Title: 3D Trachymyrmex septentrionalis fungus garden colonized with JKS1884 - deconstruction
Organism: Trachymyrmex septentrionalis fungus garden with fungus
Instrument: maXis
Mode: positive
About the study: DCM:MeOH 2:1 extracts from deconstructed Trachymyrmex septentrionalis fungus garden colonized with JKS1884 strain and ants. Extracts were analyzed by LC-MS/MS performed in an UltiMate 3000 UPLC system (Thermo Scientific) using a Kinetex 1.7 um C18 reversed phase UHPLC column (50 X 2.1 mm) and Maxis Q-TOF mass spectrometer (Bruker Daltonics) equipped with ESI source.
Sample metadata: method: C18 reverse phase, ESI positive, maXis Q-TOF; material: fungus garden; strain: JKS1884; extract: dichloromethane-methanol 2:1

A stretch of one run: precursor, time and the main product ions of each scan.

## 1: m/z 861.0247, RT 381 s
211.143/9.1 256.129/36.7 296.196/37.9 297.199/8.9 327.201/6.2
355.197/82.1 356.201/15.4 357.207/9.4 381.251/51.9 382.248/12.2
440.250/89.8 441.254/24.8 442.265/24.9 443.270/7.7 454.265/38.9
455.269/10.7 509.306/25.6 510.313/9.1 568.313/13.8 569.317/6.4
581.366/12.2 612.408/36.6 613.410/10.2 626.425/100.0 627.429/33.8
653.362/57.3 654.370/19.8 655.375/14.0 666.423/15.7 667.382/16.4
668.378/11.0 724.399/24.6 725.403/11.9 809.454/31.2 810.458/13.7
823.465/7.3

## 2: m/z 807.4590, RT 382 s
100.082/6.5 102.057/5.5 128.070/17.8 153.092/4.8 169.093/12.6
184.056/4.2 185.092/5.5 187.138/4.6 257.114/100.0 258.117/14.2
259.134/4.5 267.172/4.2 268.168/24.1 299.155/4.7 321.185/4.4
321.248/5.3 337.224/5.0 342.203/7.7 343.208/5.6 353.210/12.4
354.220/4.5 365.134/6.7 369.211/8.8 370.197/78.6 371.075/4.6
371.197/28.8 372.197/6.6 385.181/4.5 443.312/4.4 454.280/4.7
455.253/44.2 456.264/7.3 477.070/4.7 480.131/4.5 543.294/5.9
734.551/6.0

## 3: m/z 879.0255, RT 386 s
211.145/9.8 228.136/8.3 228.171/9.1 229.154/4.9 246.183/7.6
256.128/19.6 296.195/22.2 297.202/7.5 313.185/5.8 355.197/64.9
356.202/14.1 381.249/12.3 403.229/4.8 440.252/92.6 441.252/20.1
442.251/6.2 454.265/14.9 455.277/6.3 531.288/8.4 565.809/4.9
568.313/14.2 569.313/8.1 626.429/10.2 634.391/17.4 635.396/7.9
648.405/100.0 649.409/41.5 650.413/9.3 667.378/61.3 668.380/19.6
669.384/8.9 681.397/5.2 738.419/18.4 739.427/10.8 823.475/23.7
824.473/9.5

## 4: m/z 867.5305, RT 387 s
211.143/8.5 228.135/8.2 229.152/7.4 246.184/8.4 256.129/33.9
296.196/35.7 297.199/14.3 313.192/9.0 355.197/73.4 356.202/16.7
357.210/13.8 381.252/34.9 440.249/100.0 441.252/23.1 442.262/28.9
454.266/47.5 455.262/10.3 509.307/22.6 510.309/11.3 568.303/12.8
581.375/9.3 612.407/25.1 626.424/93.0 627.427/33.7 634.403/7.3
648.405/17.1 666.421/18.5 667.381/64.9 668.378/21.1 669.381/9.6
681.394/11.2 738.413/20.8 739.424/7.3 822.513/7.9 823.471/26.6
824.477/15.8

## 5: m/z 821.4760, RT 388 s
102.058/3.9 142.086/10.7 143.088/2.4 169.097/5.4 215.137/3.7
243.130/3.0 257.111/3.3 268.166/16.8 269.168/3.2 271.127/100.0
272.131/14.4 273.133/2.2 328.181/3.1 353.215/16.3 354.221/3.1
356.216/12.5 357.220/2.2 370.198/6.2 384.212/75.2 385.213/16.8
469.264/45.3 470.266/12.9

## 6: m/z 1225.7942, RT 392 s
103.056/8.2 211.141/10.7 231.114/6.7 240.097/20.7 241.088/7.7
246.153/6.7 271.128/6.7 283.179/7.1 299.167/7.9 300.177/6.7
341.203/10.7 353.181/9.5 358.174/7.0 391.298/6.7 400.214/8.0
418.201/7.1 459.240/6.9 471.264/7.0 481.234/8.3 488.203/7.3
497.294/7.3 525.307/7.5 529.305/8.1 542.330/11.1 553.281/7.1
564.327/8.1 568.343/12.9 600.319/11.0 626.339/9.1 763.398/7.6
786.410/8.0 796.408/7.2 903.478/6.8 1222.027/6.9 1223.004/6.8
1225.795/100.0

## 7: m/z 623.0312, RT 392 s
287.946/4.7 289.942/6.7 290.927/3.5 291.939/3.8 331.953/11.4
333.949/3.7 349.964/3.7 351.958/7.9 373.963/3.8 393.970/22.9
395.966/4.0 413.976/12.5 415.971/13.1 455.987/21.1 457.982/8.0
475.992/20.8 477.989/38.0 478.984/4.3 540.006/100.0 541.007/12.1
558.016/32.9 559.021/3.7 623.032/99.0

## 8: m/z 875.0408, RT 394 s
246.180/8.0 256.130/36.6 296.198/14.9 297.199/6.2 327.201/12.3
355.196/75.6 356.198/16.7 357.210/9.5 369.212/6.9 381.249/31.1
382.252/8.2 440.252/7.6 442.262/18.3 454.266/100.0 455.268/33.2
509.311/24.1 510.301/5.5 581.370/5.5 582.328/14.6 583.338/5.7
626.422/90.2 627.424/27.6 628.426/5.6 648.406/10.9 666.418/13.8
667.366/6.4 669.396/6.4 670.399/6.2 681.392/48.0 682.400/21.3
683.388/6.1 737.451/5.2 752.436/12.4 822.508/8.3 837.482/20.6
838.482/6.8

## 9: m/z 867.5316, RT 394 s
184.071/7.8 199.110/11.3 229.160/7.0 256.129/8.3 270.142/8.1
296.199/32.1 355.194/12.1 357.211/7.2 369.212/54.2 370.212/12.8
381.246/42.1 382.253/9.5 440.247/11.6 442.268/18.1 443.268/7.0
454.263/100.0 455.268/30.9 456.272/7.6 509.310/14.1 581.365/10.9
582.325/12.7 612.404/28.9 613.407/10.2 626.423/56.7 627.427/31.0
648.406/11.8 666.431/17.2 667.380/38.3 668.381/16.9 681.400/16.0
682.386/7.4 738.412/23.7 739.405/7.6 823.464/24.0 824.472/7.5
837.483/11.3

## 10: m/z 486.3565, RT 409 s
99.047/3.5 105.071/4.8 117.071/4.1 119.087/8.1 131.088/5.4
137.134/3.8 143.088/3.7 145.103/9.2 147.119/4.0 155.092/4.4
157.100/30.8 158.075/4.6 159.112/4.0 161.102/4.6 161.132/3.7
163.145/3.4 172.097/3.6 173.096/32.4 173.127/5.3 174.103/4.3
175.112/13.6 187.110/16.3 189.131/5.5 191.105/3.9 203.176/3.8
211.148/4.2 215.143/8.1 263.046/48.4 264.048/7.7 281.202/4.3
319.109/71.4 320.110/23.4 375.169/100.0 376.173/16.1 377.324/3.7
393.193/3.6

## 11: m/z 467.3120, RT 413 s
123.114/8.2 134.058/8.0 159.121/10.3 171.114/10.3 173.135/9.2
179.190/12.9 194.112/8.8 215.143/8.5 218.087/10.7 229.118/9.7
231.079/8.8 264.260/8.2 265.157/8.2 283.144/8.0 286.173/10.6
302.194/10.3 313.263/8.5 321.304/9.2 324.258/10.9 348.180/9.8
366.956/8.8 378.220/9.7 384.822/8.8 406.313/8.2 464.940/8.5
465.293/12.4 465.342/100.0

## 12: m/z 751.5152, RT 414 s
95.089/1.4 98.030/1.2 109.030/5.9 110.036/1.3 127.038/4.2
129.095/1.3 145.050/10.7 147.999/1.3 151.119/1.3 164.149/1.0
169.046/1.5 173.031/1.7 173.094/1.1 184.073/1.8 185.080/1.0
187.062/16.9 187.150/1.4 189.094/1.4 198.099/1.1 199.165/1.1
205.042/2.0 205.071/13.2 206.069/1.9 220.938/1.1 264.907/1.1
279.187/1.1 284.330/4.3 324.187/1.0 336.154/1.1 341.138/1.3
349.117/1.0 368.353/1.6 439.189/1.4 479.273/1.5 558.256/1.2
751.519/100.0

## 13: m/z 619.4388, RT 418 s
125.992/2.4 204.974/1.5 245.937/1.4 269.936/2.4 274.932/1.7
287.946/3.0 289.944/3.7 290.926/1.9 291.940/1.7 292.927/1.4
311.948/2.6 329.959/1.4 331.952/5.3 333.943/1.9 349.960/1.5
351.962/3.6 353.954/3.2 354.941/1.5 373.965/2.1 393.971/11.3
395.965/2.5 411.980/2.0 413.973/7.8 415.971/8.5 416.959/1.5
455.986/11.2 457.983/3.1 475.992/13.1 477.990/23.5 478.986/1.5
494.009/1.6 496.002/1.5 540.008/59.8 541.009/5.5 558.017/20.2
619.439/100.0

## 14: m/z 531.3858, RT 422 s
110.037/3.1 120.973/4.2 139.079/4.4 151.075/3.7 156.109/3.1
161.137/3.9 182.166/3.6 191.102/4.0 193.117/4.2 195.097/3.2
199.149/4.0 217.120/4.1 242.156/3.7 250.165/3.0 251.046/8.8
255.103/3.9 269.074/3.2 297.166/3.4 298.176/4.1 307.113/6.3
308.114/6.5 328.204/4.0 339.240/3.5 351.232/3.5 362.275/2.9
363.170/25.2 370.333/3.4 379.295/3.1 433.298/5.2 447.294/3.6
485.123/5.9 528.371/3.2 529.302/3.0 531.388/100.0

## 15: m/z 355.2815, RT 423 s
100.114/4.1 296.331/56.9 297.331/12.5 338.377/87.5 339.380/15.0
355.280/100.0

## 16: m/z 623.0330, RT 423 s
287.947/4.4 289.944/5.6 329.958/4.5 331.952/10.9 351.958/5.2
353.955/4.4 373.963/3.8 393.969/20.7 395.965/4.0 413.976/13.1
415.970/12.0 455.986/17.6 457.983/5.3 475.994/20.0 477.989/35.7
478.986/5.6 540.005/88.4 541.009/9.9 558.016/30.8 623.032/100.0

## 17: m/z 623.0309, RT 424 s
287.948/3.8 289.942/5.6 290.926/3.7 329.958/4.2 331.953/10.5
351.959/7.4 353.954/4.3 393.970/19.9 413.976/15.3 415.972/13.5
455.988/17.0 457.985/5.1 475.993/18.9 477.989/38.3 478.983/3.8
540.006/96.6 541.008/12.5 558.017/32.0 559.021/3.7 623.031/100.0

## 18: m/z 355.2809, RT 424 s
100.114/3.2 296.329/53.5 297.333/7.0 298.339/2.3 338.377/100.0
339.379/18.5 355.281/26.3

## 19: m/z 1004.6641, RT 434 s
531.287/0.5 548.279/0.5 550.260/0.7 758.522/5.4 759.519/4.2
760.526/0.5 944.655/1.3 945.645/0.6 1002.651/0.8 1004.666/100.0

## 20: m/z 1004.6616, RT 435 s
112.053/3.8 120.083/3.4 137.091/4.4 140.068/3.4 143.091/4.0
157.103/4.9 160.118/3.5 169.095/3.8 299.138/3.5 311.120/3.7
325.116/4.1 331.215/5.1 333.200/3.5 336.164/3.4 339.218/4.2
341.030/3.5 341.169/3.5 369.273/3.5 397.281/4.7 409.226/4.3
425.076/3.8 450.244/3.8 507.353/3.8 511.296/5.5 517.353/3.4
525.326/3.7 529.307/3.5 546.321/3.8 547.264/3.8 549.269/5.6
647.405/3.7 758.437/3.6 758.520/6.3 808.384/6.0 1002.659/5.0
1004.667/100.0

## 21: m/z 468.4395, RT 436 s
95.085/2.2 102.092/6.2 123.081/2.3 123.117/3.2 184.173/4.0
185.172/3.4 311.293/76.2 312.294/13.1 328.326/10.7 329.324/3.0
368.352/100.0 369.357/38.9 370.357/5.1 413.384/2.5 450.312/2.0
466.338/2.2 466.361/3.5 468.442/41.2

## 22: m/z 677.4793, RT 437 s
95.086/5.8 111.109/2.5 115.085/3.6 133.089/3.4 138.094/2.7
158.962/3.6 159.117/2.7 171.188/2.9 184.073/7.0 192.189/3.4
194.084/2.5 197.137/2.5 217.099/2.5 236.127/2.8 295.152/4.9
310.188/2.6 313.074/2.4 315.226/3.8 317.211/4.2 328.219/2.7
349.105/2.3 409.235/3.1 465.280/2.7 481.289/6.8 482.291/4.8
643.502/2.3 675.414/2.8 677.480/100.0

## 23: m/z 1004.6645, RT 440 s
481.299/0.9 758.518/4.7 759.517/2.7 944.654/0.6 1004.664/100.0

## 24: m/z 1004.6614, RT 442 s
119.087/3.5 137.132/5.5 144.062/3.7 163.138/4.2 176.083/4.3
195.070/3.5 196.138/3.5 207.094/3.7 215.108/4.7 240.086/3.7
241.053/4.3 250.121/4.1 264.089/4.1 265.271/4.2 271.013/3.7
282.174/4.8 355.220/4.6 361.249/4.1 443.264/3.5 451.313/6.1
477.360/4.5 479.318/3.7 481.299/8.3 482.202/3.8 483.314/4.0
499.335/4.3 513.300/4.2 521.327/3.7 533.330/3.7 589.324/6.6
611.429/3.5 707.696/5.4 758.503/4.4 759.494/4.7 846.524/3.6
1004.672/100.0

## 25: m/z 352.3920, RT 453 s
95.088/9.9 97.102/10.3 99.062/7.8 102.082/8.1 109.106/7.9
121.059/8.9 136.113/11.4 149.131/9.0 159.064/9.7 163.147/11.0
179.163/7.5 186.207/9.3 206.186/10.7 242.286/11.8 312.358/10.6
319.337/7.5 336.327/21.6 352.393/100.0

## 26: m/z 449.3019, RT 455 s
145.053/6.1 163.142/5.8 165.092/6.8 171.139/5.8 173.139/7.1
175.075/6.2 178.141/6.1 184.075/7.1 186.133/9.1 222.134/7.3
230.249/5.9 231.137/8.2 240.145/7.0 269.155/7.2 271.097/6.5
273.191/7.7 273.249/6.7 279.183/6.4 295.174/8.5 318.169/7.8
432.295/5.8 446.384/6.2 447.289/15.2 449.303/100.0

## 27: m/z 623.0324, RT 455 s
125.991/5.2 269.934/4.2 274.932/3.8 287.946/4.6 289.942/7.6
290.929/4.0 311.947/3.6 331.952/9.2 351.961/7.7 353.953/4.2
373.963/4.8 393.971/20.3 413.976/13.7 415.972/12.3 455.987/17.8
457.985/5.8 475.993/22.8 477.989/37.9 478.989/4.4 540.006/100.0
541.010/12.2 558.015/32.2 623.032/91.4

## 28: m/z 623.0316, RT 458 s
287.946/5.4 289.942/5.4 291.939/4.1 329.956/5.3 331.951/11.7
333.947/4.0 351.961/8.5 393.969/21.9 395.965/4.0 413.974/15.1
415.972/13.5 455.987/18.8 457.984/5.9 475.994/21.7 477.988/36.1
540.006/96.9 541.010/11.4 558.018/32.5 623.033/100.0

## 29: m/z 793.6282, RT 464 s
136.075/6.3 150.090/9.4 151.097/2.0 164.105/14.1 165.113/2.4
178.119/14.9 179.130/3.9 184.071/23.2 185.080/2.0 192.138/9.4
195.004/2.2 206.152/16.1 207.158/3.7 220.164/11.1 221.174/84.2
222.179/15.4 236.163/9.0 237.162/2.1 248.164/5.7 249.169/2.2
250.177/100.0 251.176/13.7 252.183/2.4 259.161/2.4 261.110/2.0
266.170/20.3 267.171/3.6 294.170/2.9 353.220/2.4 362.298/11.1
365.106/2.1 411.315/2.8 463.280/3.7 605.547/2.1 791.521/2.4

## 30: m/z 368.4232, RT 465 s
95.087/0.7 98.982/1.0 110.107/1.3 133.087/0.9 143.143/0.7
170.195/0.9 172.204/2.1 200.236/15.3 201.242/1.8 228.261/1.1
255.287/0.7 256.293/1.4 270.326/0.7 284.298/0.9 284.326/1.4
324.315/0.8 340.354/2.8 341.363/1.7 350.335/1.4 366.393/1.7
368.419/100.0
